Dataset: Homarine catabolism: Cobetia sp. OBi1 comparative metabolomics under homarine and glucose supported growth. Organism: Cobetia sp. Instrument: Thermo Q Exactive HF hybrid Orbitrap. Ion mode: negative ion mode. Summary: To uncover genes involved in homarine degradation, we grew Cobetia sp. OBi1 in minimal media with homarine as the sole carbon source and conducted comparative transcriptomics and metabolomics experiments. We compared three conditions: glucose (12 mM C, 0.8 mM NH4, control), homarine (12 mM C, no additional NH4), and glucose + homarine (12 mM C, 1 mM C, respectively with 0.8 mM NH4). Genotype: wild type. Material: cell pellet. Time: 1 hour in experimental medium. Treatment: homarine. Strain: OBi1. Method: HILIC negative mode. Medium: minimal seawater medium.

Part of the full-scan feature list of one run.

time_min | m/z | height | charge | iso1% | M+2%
10.93 | 202.073 | 3.8e4 | - | - | -
10.93 | 198.078 | 3.5e4 | - | - | -
10.95 | 114.935 | 2.0e5 | - | - | -
10.95 | 78.966 | 8.9e4 | - | - | -
10.95 | 112.039 | 4.6e4 | - | - | -
10.95 | 123.008 | 2.8e4 | - | - | -
10.96 | 447.137 | 9.1e4 | - | - | -
10.96 | 107.037 | 3.1e4 | - | - | -
10.98 | 171.139 | 6.1e4 | - | - | -
10.98 | 127.050 | 5.3e4 | - | - | -
10.98 | 325.032 | 4.6e4 | - | - | -
10.98 | 103.003 | 4.0e4 | - | - | -
10.98 | 91.039 | 3.4e4 | - | - | -
10.98 | 227.202 | 3.1e4 | - | - | -
10.99 | 519.015 | 1.4e5 | 1 | 28 | -
10.99 | 193.035 | 1.2e5 | - | - | -
10.99 | 94.996 | 7.1e4 | - | - | -
11.01 | 158.058 | 4.3e4 | - | - | -
11.01 | 426.999 | 3.8e4 | - | - | -
11.01 | 94.741 | 3.7e4 | - | - | -
11.01 | 95.219 | 3.3e4 | - | - | -
11.01 | 221.154 | 2.9e4 | - | - | -
11.03 | 140.985 | 1.3e5 | - | - | -
11.03 | 447.123 | 6.5e4 | - | - | -
11.03 | 154.087 | 3.1e4 | - | - | -
11.04 | 409.005 | 4.0e4 | - | - | -
11.06 | 179.043 | 1.1e5 | - | - | -
11.06 | 77.968 | 1.0e5 | - | - | -
11.06 | 94.962 | 6.8e4 | - | - | -
11.06 | 241.044 | 4.0e4 | - | - | -
11.06 | 214.833 | 3.3e4 | - | - | -
11.07 | 337.114 | 1.1e5 | - | - | -
11.07 | 143.034 | 7.6e4 | - | - | -
11.07 | 95.060 | 6.1e4 | - | - | -
11.07 | 337.126 | 6.0e4 | - | - | -
11.07 | 93.045 | 3.5e4 | - | - | -
11.07 | 294.889 | 3.1e4 | - | - | -
11.09 | 353.009 | 4.5e4 | - | - | -
11.09 | 287.912 | 3.1e4 | - | - | -
11.11 | 84.027 | 3.2e4 | - | - | -
11.12 | 76.987 | 1.6e5 | - | - | -
11.12 | 131.035 | 1.4e5 | - | - | -
11.12 | 76.003 | 1.1e5 | - | - | -
11.12 | 66.009 | 9.1e4 | - | - | -
11.12 | 69.008 | 8.1e4 | - | - | -
11.12 | 136.936 | 3.6e4 | - | - | -
11.12 | 110.043 | 3.2e4 | - | - | -
11.14 | 233.924 | 1.1e5 | - | - | -
11.14 | 237.125 | 1.1e5 | - | - | -
11.14 | 154.061 | 5.3e4 | - | - | -
11.14 | 218.963 | 3.9e4 | - | - | -
11.14 | 219.051 | 2.7e4 | - | - | -
11.15 | 293.892 | 4.5e4 | - | - | -
11.15 | 219.036 | 3.8e4 | - | - | -
11.15 | 429.019 | 3.1e4 | - | - | -
11.15 | 206.049 | 2.9e4 | - | - | -
11.17 | 235.954 | 2.1e5 | - | - | -
11.17 | 242.052 | 6.9e4 | - | - | -
11.17 | 312.899 | 4.3e4 | - | - | -
11.17 | 134.046 | 3.3e4 | - | - | -
11.18 | 210.932 | 2.3e5 | - | - | -
11.18 | 286.912 | 2.3e5 | - | - | -
11.18 | 234.922 | 7.4e4 | - | - | -
11.18 | 94.996 | 5.5e4 | - | - | -
11.18 | 134.972 | 4.8e4 | - | - | -
11.18 | 235.122 | 4.3e4 | - | - | -
11.18 | 298.990 | 3.5e4 | - | - | -
11.18 | 166.957 | 3.0e4 | - | - | -
11.18 | 283.629 | 2.9e4 | - | - | -
11.20 | 161.045 | 1.8e5 | - | - | -
11.20 | 292.892 | 1.8e5 | - | - | -
11.20 | 540.055 | 1.1e5 | - | - | -
11.20 | 156.943 | 1.1e5 | - | - | -
11.20 | 313.931 | 9.2e4 | - | - | -
11.20 | 179.056 | 8.2e4 | - | - | -
11.20 | 209.934 | 7.1e4 | - | - | -
11.20 | 364.890 | 5.2e4 | - | - | -
11.20 | 373.023 | 3.0e4 | - | - | -
11.20 | 211.931 | 2.8e4 | - | - | -
11.22 | 353.060 | 1.8e5 | - | - | -
11.22 | 155.946 | 1.5e5 | - | - | -
11.22 | 288.909 | 8.5e4 | - | - | -
11.22 | 311.902 | 7.5e4 | - | - | -
11.22 | 332.884 | 4.6e4 | - | - | -
11.22 | 195.906 | 4.4e4 | - | - | -
11.22 | 122.967 | 4.3e4 | - | - | -
11.22 | 162.959 | 4.1e4 | - | - | -
11.22 | 195.939 | 4.0e4 | - | - | -
11.22 | 176.929 | 3.7e4 | - | - | -
11.22 | 684.085 | 2.7e4 | - | - | -
11.23 | 194.940 | 2.7e5 | - | - | -
11.23 | 131.036 | 1.2e5 | - | - | -
11.23 | 234.932 | 6.5e4 | - | - | -
11.23 | 336.899 | 4.6e4 | - | - | -
11.23 | 176.025 | 3.9e4 | - | - | -
11.23 | 118.980 | 3.4e4 | - | - | -
11.23 | 160.051 | 3.1e4 | - | - | -
11.23 | 146.035 | 2.9e4 | - | - | -
11.23 | 414.876 | 2.7e4 | - | - | -
11.25 | 370.869 | 5.8e4 | - | - | -
